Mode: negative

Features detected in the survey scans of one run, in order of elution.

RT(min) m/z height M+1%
6.33 115.916 2.3e1 -
6.33 659.082 5.1e0 -
6.34 592.171 4.5e1 -
6.34 691.073 1.2e1 -
6.34 114.931 7.1e0 -
6.35 641.101 3.3e1 -
6.36 115.921 2.3e1 -
6.36 146.936 1.6e1 -
6.36 100.933 1.4e1 -
6.36 135.115 1.2e1 -
6.36 112.981 6.1e0 -
6.37 206.971 2.2e1 -
6.37 223.094 2.1e1 -
6.37 677.124 2.1e1 -
6.37 133.010 1.2e1 -
6.37 659.262 7.3e0 -
6.37 134.891 6.1e0 -
6.37 155.870 4.1e0 -
6.38 162.981 1.1e1 -
6.38 533.283 5.1e0 -
6.38 113.021 4.1e0 -
6.38 595.115 2.0e1 -
6.38 151.920 3.0e0 -
6.39 640.101 4.3e1 -
6.39 179.106 3.3e1 -
6.39 612.109 1.6e1 -
6.40 117.925 1.5e1 -
6.40 118.993 8.1e0 -
6.41 179.103 3.0e1 -
6.41 603.342 6.1e0 -
6.42 521.326 1.4e1 -
6.42 144.918 9.1e0 -
6.42 606.354 6.2e0 -
6.42 136.902 5.1e0 -
6.43 215.861 6.1e0 -
6.43 262.849 5.1e0 -
6.43 777.262 3.0e0 -
6.44 469.150 8.1e0 -
6.44 218.862 6.8e0 -
6.44 165.900 6.9e0 -
6.46 595.112 8.1e0 -
6.47 623.191 3.6e1 -
6.47 125.871 2.6e1 -
6.47 174.875 1.2e1 -
6.48 180.864 3.0e0 -
6.48 645.329 3.0e0 -
6.49 605.340 1.6e1 -
6.49 160.838 1.3e1 -
6.49 118.988 5.1e0 -
6.49 137.006 4.3e1 -
6.49 122.894 8.1e0 -
6.49 141.859 6.1e0 -
6.49 562.322 4.9e0 -
6.49 205.835 4.1e0 -
6.51 125.876 2.1e1 -
6.51 190.920 1.1e1 -
6.51 195.807 8.1e0 -
6.51 791.232 6.1e0 -
6.51 791.311 5.1e0 -
6.52 102.951 2.2e1 -
6.52 605.356 1.6e1 -
6.53 162.984 1.0e1 -
6.53 146.944 9.3e0 -
6.54 103.921 1.1e1 -
6.54 197.808 7.1e0 -
6.54 172.864 6.4e0 -
6.55 225.117 1.1e1 -
6.55 134.894 9.9e0 -
6.55 206.969 1.7e1 -
6.55 543.309 1.2e1 -
6.56 471.185 1.7e1 -
6.56 174.870 9.4e0 -
6.58 478.111 1.2e1 -
6.58 529.264 4.1e0 -
6.59 127.870 2.2e1 -
6.59 218.863 8.1e0 -
6.59 172.827 7.1e0 -
6.59 144.924 6.1e0 -
6.59 179.856 3.0e0 -
6.60 117.925 1.2e1 -
6.60 779.308 7.1e0 -
6.60 137.007 5.2e1 -
6.60 123.897 1.0e1 -
6.60 473.225 4.1e0 -
6.63 134.989 1.3e1 -
6.64 187.844 5.1e0 -
6.65 102.946 2.4e1 -
6.65 114.929 6.5e0 -
6.66 173.874 1.0e1 -
6.66 162.972 1.0e1 -
6.66 623.182 1.0e1 -
6.67 137.009 3.0e1 -
6.67 125.873 2.7e1 -
6.67 543.306 1.2e1 -
6.67 446.138 3.7e0 -
6.68 160.842 1.4e1 -
6.68 162.838 1.1e1 -
6.68 118.936 8.1e0 -
6.69 603.329 2.4e1 -
6.69 100.930 1.2e1 -
6.69 174.872 1.0e1 -
6.71 103.919 1.3e1 -
6.71 159.865 7.1e0 -
6.73 623.189 1.1e1 -
6.73 145.929 1.1e1 -
6.74 137.008 3.8e1 -
6.74 215.868 7.1e0 -
6.74 146.884 3.9e0 -
6.76 162.983 1.2e1 -
6.76 827.381 3.0e0 -
6.78 135.904 7.1e0 -
6.79 444.126 3.3e1 -
6.79 534.057 1.5e1 -
6.80 112.985 9.1e0 -
6.82 177.851 3.0e0 -
6.82 178.972 1.0e1 -
6.83 127.867 2.3e1 -
6.83 114.936 7.1e0 -
6.83 134.901 6.1e0 -
6.84 125.870 2.4e1 -
6.84 183.009 1.4e1 -
6.84 603.323 1.2e1 -
6.84 352.851 6.1e0 -
6.85 160.845 1.6e1 -
6.85 164.836 8.1e0 -
6.86 117.926 1.4e1 -
6.86 807.279 6.5e0 -
6.88 199.851 5.1e0 -
6.88 122.890 7.2e0 -
6.90 103.917 1.7e1 -
6.90 123.902 8.1e0 -
6.91 677.135 1.4e1 43
6.91 144.924 9.2e0 -
6.91 178.840 7.1e0 -
6.92 162.981 1.3e1 -
6.92 135.899 5.1e0 -
6.93 623.308 4.1e0 -
6.93 205.848 8.1e0 -
6.94 172.866 7.9e0 -
6.94 216.852 4.1e0 -
6.95 117.929 1.4e1 -
6.95 168.832 5.1e0 -
6.96 114.930 7.1e0 -
6.97 162.833 9.1e0 -
6.98 112.985 8.1e0 -
7.00 125.877 3.0e1 -
7.01 135.903 7.8e0 -
7.02 102.947 2.8e1 -
7.02 603.335 8.1e0 -
7.02 490.069 7.5e0 -
7.02 665.328 5.1e0 -
7.04 143.863 7.1e0 -
7.05 103.917 1.4e1 -
7.06 161.855 9.0e0 -
7.06 123.901 8.2e0 -
7.06 122.896 7.8e0 -
7.06 125.930 5.1e0 -
7.07 137.005 4.2e1 -
7.07 174.872 1.0e1 -
7.08 101.932 9.1e0 -
7.08 218.861 9.1e0 -
7.08 173.867 8.7e0 -
7.09 145.931 1.1e1 -
7.10 127.870 2.1e1 -
7.10 137.890 4.1e0 -
7.10 172.870 5.1e0 -
7.12 157.864 8.1e0 -
7.13 162.834 1.4e1 -
7.13 100.930 1.3e1 -
7.14 134.988 1.4e1 -
7.14 172.829 9.7e0 -
7.15 114.934 7.1e0 -
7.15 207.831 6.1e0 -
7.15 129.866 7.1e0 -
7.15 187.984 5.1e0 -
7.17 344.859 3.0e0 -
7.18 170.832 8.3e0 -
7.18 177.851 5.1e0 -
7.20 117.926 1.7e1 -
7.20 195.809 7.1e0 -
7.21 157.864 8.4e0 -
7.21 126.878 3.0e0 -
7.21 127.866 1.9e1 -
7.22 160.841 1.8e1 -
7.22 162.977 1.4e1 -
7.22 133.015 3.0e0 -
7.24 125.871 2.9e1 -
7.24 125.922 1.2e1 -
7.25 161.862 7.1e0 -
7.26 115.920 3.0e1 -
7.26 144.919 1.1e1 -
7.26 207.833 1.0e1 -
7.27 162.986 1.0e1 -
7.28 146.934 2.0e1 -
7.29 137.003 2.9e1 -
7.30 457.792 4.1e0 -
7.30 187.867 4.1e0 -
7.31 155.871 6.1e0 -
7.32 145.934 1.4e1 -
7.32 118.993 9.1e0 -
7.33 118.924 8.1e0 -
7.34 197.808 1.2e1 -
7.36 160.843 1.7e1 -
7.38 127.870 1.8e1 -
7.41 141.867 1.3e1 -
7.41 174.874 1.0e1 -
7.41 440.813 4.1e0 -
7.42 103.918 1.4e1 -
7.42 160.839 1.2e1 -
7.43 457.790 4.1e0 -
7.44 102.946 2.4e1 -
7.45 218.865 9.8e0 -
7.45 458.131 4.1e0 -
7.47 162.982 1.1e1 -
7.48 127.867 1.7e1 -
7.48 161.860 1.5e1 -
7.48 129.871 1.1e1 -
7.48 125.871 3.1e1 -
7.48 174.878 1.3e1 -
7.48 134.986 1.1e1 -
7.48 215.863 9.1e0 -
7.49 218.871 7.2e0 -
7.51 114.934 9.1e0 -
7.51 165.898 4.1e0 -
7.53 127.871 2.1e1 -
7.53 125.873 4.1e1 -
7.53 172.824 7.1e0 -
7.54 157.858 6.1e0 -
7.55 115.919 2.7e1 -
7.55 225.896 3.0e0 -
7.56 100.932 2.1e1 -
7.56 146.937 1.8e1 -
7.56 118.989 7.9e0 -
7.57 183.014 1.4e1 -
7.57 207.832 9.1e0 -
7.58 117.928 1.9e1 -
7.58 178.970 8.0e0 -
7.59 135.903 1.2e1 -
7.59 707.244 4.1e0 -
7.61 206.975 1.4e1 -
7.61 146.938 1.3e1 -
7.61 178.845 4.1e0 -
7.62 137.008 4.6e1 -
7.62 123.901 7.2e0 -
7.63 197.805 1.7e1 -
7.63 144.919 8.6e0 -
7.64 102.949 2.2e1 -
7.64 112.985 4.1e0 -
7.64 162.835 1.6e1 -
7.64 195.804 1.1e1 -
7.64 159.888 4.1e0 -
7.64 165.905 3.0e0 -
7.67 134.891 1.2e1 -
7.67 183.009 1.2e1 -
7.68 159.860 1.0e1 -
7.68 163.841 7.1e0 -
7.69 103.917 1.6e1 -
7.70 101.937 8.1e0 -
7.70 160.839 1.4e1 -
7.70 162.980 1.2e1 -
7.70 145.926 1.0e1 -
7.70 169.879 5.1e0 -
7.71 118.931 8.1e0 -
7.71 151.877 6.1e0 -
7.72 100.934 1.6e1 -
7.72 141.864 1.2e1 -
7.72 114.930 1.2e1 -
7.72 217.862 9.1e0 -
7.73 160.846 2.0e1 -
7.73 161.848 8.1e0 -
7.75 352.865 5.1e0 -
7.75 126.877 4.1e0 -
7.76 183.015 1.8e1 -
7.76 215.862 9.1e0 -
7.77 117.927 2.4e1 -
7.77 118.985 1.0e1 -
7.79 178.978 1.3e1 -
7.79 677.145 6.1e0 -
7.79 164.845 5.1e0 -
7.80 157.862 8.9e0 -
7.81 159.867 1.1e1 -
7.81 122.895 7.1e0 -
7.81 197.810 1.3e1 -
7.82 160.839 1.7e1 -
7.82 205.841 8.1e0 -
7.84 134.895 1.3e1 -
7.84 150.913 4.1e0 -
7.85 136.886 8.3e0 -
7.85 129.864 3.0e0 -
7.86 100.928 1.3e1 -
7.86 153.871 7.1e0 -
7.86 161.854 6.3e0 -
7.86 126.875 4.4e0 -
7.88 141.870 1.1e1 -
7.88 134.980 9.7e0 -
7.88 159.863 9.1e0 -
7.88 469.778 5.1e0 -
7.89 183.011 1.2e1 -
7.89 125.929 1.1e1 -
7.90 117.925 2.0e1 -
7.90 100.931 1.8e1 -
7.91 134.989 1.1e1 -
7.91 112.983 7.1e0 -
7.92 145.928 1.5e1 -
7.92 174.863 8.3e0 -
7.92 135.894 7.1e0 -
7.92 315.118 5.3e0 -
7.93 103.919 1.7e1 -
7.93 151.916 4.1e0 -
7.94 102.947 2.7e1 -
7.94 162.980 1.5e1 -
7.94 134.891 1.4e1 -
7.94 217.864 6.4e0 -
7.95 125.923 1.7e1 -
7.95 173.865 1.1e1 -
7.95 178.974 1.1e1 -
7.95 156.890 3.0e0 -
7.97 114.930 1.1e1 -
7.97 118.935 7.8e0 -
7.97 206.972 1.7e1 -
7.97 195.812 1.4e1 -
7.98 170.832 1.4e1 -
7.99 183.015 1.3e1 -
7.99 144.919 9.1e0 -
8.01 563.109 3.0e1 -
8.02 562.096 3.8e1 -
8.03 112.983 6.5e0 -
8.04 205.835 6.1e0 -
8.05 115.919 3.5e1 -
8.05 195.808 1.1e1 -
8.06 162.839 1.7e1 -
8.07 102.950 2.5e1 -
8.07 160.838 1.9e1 -
8.08 172.822 7.1e0 -
8.08 183.011 1.4e1 -
8.08 114.936 9.3e0 -
8.09 127.868 1.9e1 -
8.09 103.921 1.4e1 -
8.11 123.898 5.4e0 -
8.12 160.839 2.5e1 -
8.12 118.993 1.0e1 -
8.12 207.837 8.9e0 -
8.13 562.087 2.3e1 -
8.13 197.812 1.8e1 -
8.13 122.889 8.1e0 -
8.13 143.866 7.1e0 -
8.13 163.906 3.0e0 -
8.14 178.977 1.2e1 -
8.14 163.871 5.8e0 -
8.14 117.928 2.3e1 -
8.14 112.982 1.0e1 -
8.15 118.993 1.0e1 -
8.15 188.845 4.1e0 -
8.17 183.016 1.1e1 -
8.17 178.972 8.9e0 -
8.17 159.870 8.4e0 -
8.18 563.099 1.8e1 -
8.19 562.096 2.7e1 -
8.21 564.088 7.0e0 -
8.22 161.861 1.5e1 -
8.22 562.089 1.5e1 -
8.23 160.843 2.7e1 -
8.23 146.938 1.5e1 -
8.24 125.928 1.0e1 -
8.24 147.894 5.1e0 -
8.25 127.867 2.5e1 -
8.25 162.978 1.2e1 -
8.25 218.870 1.1e1 -
8.25 689.313 5.1e0 -
8.25 170.832 1.6e1 -
8.27 195.806 1.8e1 -
8.27 176.837 5.1e0 -
8.27 126.873 3.0e0 -
8.28 136.898 9.1e0 -
8.29 155.859 8.1e0 -
8.30 197.804 2.3e1 -
8.30 159.866 1.4e1 -
8.30 145.929 1.1e1 -
8.30 141.870 8.1e0 -
8.30 103.917 1.4e1 -
8.30 177.844 7.1e0 -
8.32 117.930 2.2e1 -
8.32 118.993 1.2e1 -
8.32 151.872 6.1e0 -
8.34 119.908 4.1e0 -
8.35 197.808 1.8e1 -
8.36 195.806 1.5e1 -
8.36 134.986 9.1e0 -
8.36 122.893 7.8e0 -
8.36 812.537 3.0e0 -
8.36 641.641 3.0e0 -
8.36 127.868 2.8e1 -
8.36 172.828 1.1e1 -
8.37 114.934 1.5e1 -
8.37 152.894 5.1e0 -
8.38 206.970 1.6e1 -
8.38 405.272 8.6e0 -
8.38 112.982 8.1e0 -
8.38 217.856 7.8e0 -
8.38 129.871 6.1e0 -
